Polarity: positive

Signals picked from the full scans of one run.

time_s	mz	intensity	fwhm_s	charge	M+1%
1041	689.530	8.2e1	5	-	-
1041	716.553	7.0e1	6	-	-
1041	692.684	6.8e1	4	-	-
1041	953.659	6.4e1	6	-	-
1041	511.389	6.3e1	4	-	-
1041	434.362	4.8e1	4	-	-
1041	629.529	1.1e2	5	-	-
1041	449.375	1.0e2	34	-	-
1041	627.527	1.0e2	16	-	-
1041	624.626	9.1e1	4	-	-
1041	612.162	8.2e1	4	1	55
1041	541.432	7.8e1	7	-	-
1041	446.327	5.6e1	4	-	-
1041	999.269	5.5e1	5	-	-
1041	694.477	5.4e1	8	-	-
1041	759.559	4.6e1	5	-	-
1041	1000.258	4.1e1	4	-	-
1042	904.676	1.2e2	4	-	-
1042	676.636	1.1e2	12	-	-
1042	530.437	1.1e2	4	-	-
1042	660.626	1.1e2	8	1	64
1042	415.301	1.0e2	7	-	-
1042	533.472	1.0e2	8	-	-
1042	567.553	8.3e1	4	-	-
1042	462.395	6.6e1	5	-	-
1042	750.517	6.3e1	6	-	-
1042	514.421	6.0e1	4	-	-
1042	918.698	6.0e1	4	-	-
1042	471.365	5.7e1	6	-	-
1042	998.257	4.9e1	6	-	-
1042	444.341	4.5e1	8	-	-
1042	581.565	1.0e2	24	-	-
1042	589.532	8.8e1	5	-	-
1042	477.410	8.7e1	4	-	-
1042	655.543	8.4e1	3	-	-
1042	408.354	8.3e1	11	-	-
1042	704.674	7.7e1	6	-	-
1042	688.650	7.6e1	4	-	-
1042	909.633	7.6e1	7	-	-
1042	381.321	6.7e1	20	-	-
1042	610.514	6.5e1	5	-	-
1042	595.485	6.2e1	5	-	-
1042	739.590	5.3e1	6	-	-
1042	758.565	5.3e1	5	-	-
1043	703.554	1.1e2	5	-	-
1043	587.499	1.1e2	4	-	-
1043	517.431	1.1e2	5	-	-
1043	568.570	1.0e2	7	-	-
1043	712.602	9.8e1	3	-	-
1043	526.526	9.8e1	43	-	-
1043	598.511	9.7e1	3	-	-
1043	658.609	9.4e1	4	-	-
1043	687.551	7.4e1	4	-	-
1043	411.350	6.2e1	8	-	-
1043	457.348	4.9e1	5	-	-
1043	453.405	8.5e1	11	-	-
1043	417.306	7.4e1	11	-	-
1043	423.347	7.3e1	6	-	-
1043	595.478	5.9e1	4	-	-
1043	426.391	4.9e1	6	-	-
1043	831.625	4.8e1	5	-	-
1043	349.287	4.2e1	9	-	-
1043	195.123	4.2e1	7	-	-
1043	555.562	4.1e1	5	-	-
1044	507.449	1.2e2	5	-	-
1044	467.418	9.6e1	3	-	-
1044	817.620	9.4e1	10	-	-
1044	555.442	7.8e1	9	-	-
1044	583.467	7.6e1	5	-	-
1044	738.617	5.7e1	5	-	-
1044	691.679	4.8e1	4	-	-
1044	918.677	4.0e1	6	-	-
1044	505.432	1.2e2	24	-	-
1044	429.309	1.1e2	7	-	-
1044	559.473	1.1e2	10	-	-
1044	397.343	9.2e1	10	-	-
1044	455.397	8.7e1	2	-	-
1044	338.342	6.7e1	11	-	-
1044	402.289	5.4e1	6	-	-
1044	741.620	5.3e1	5	-	-
1044	789.604	4.4e1	4	-	-
1045	587.487	1.2e2	4	-	-
1045	469.394	1.2e2	5	-	-
1045	535.488	1.1e2	6	-	-
1045	477.405	1.0e2	12	-	-
1045	478.425	9.6e1	12	-	-
1045	540.445	9.3e1	4	-	-
1045	490.418	9.1e1	6	-	-
1045	481.438	8.2e1	6	-	-
1045	447.353	7.9e1	5	-	-
1045	394.338	7.6e1	11	-	-
1045	581.462	5.7e1	6	-	-
1045	689.665	4.1e1	7	-	-
1045	523.479	1.2e2	16	-	-
1045	821.579	1.2e2	5	1	55
1045	777.547	1.2e2	4	-	-
1045	530.443	9.2e1	5	-	-
1045	425.369	7.1e1	4	-	-
1045	763.521	6.7e1	3	-	-
1045	727.606	6.1e1	5	-	-
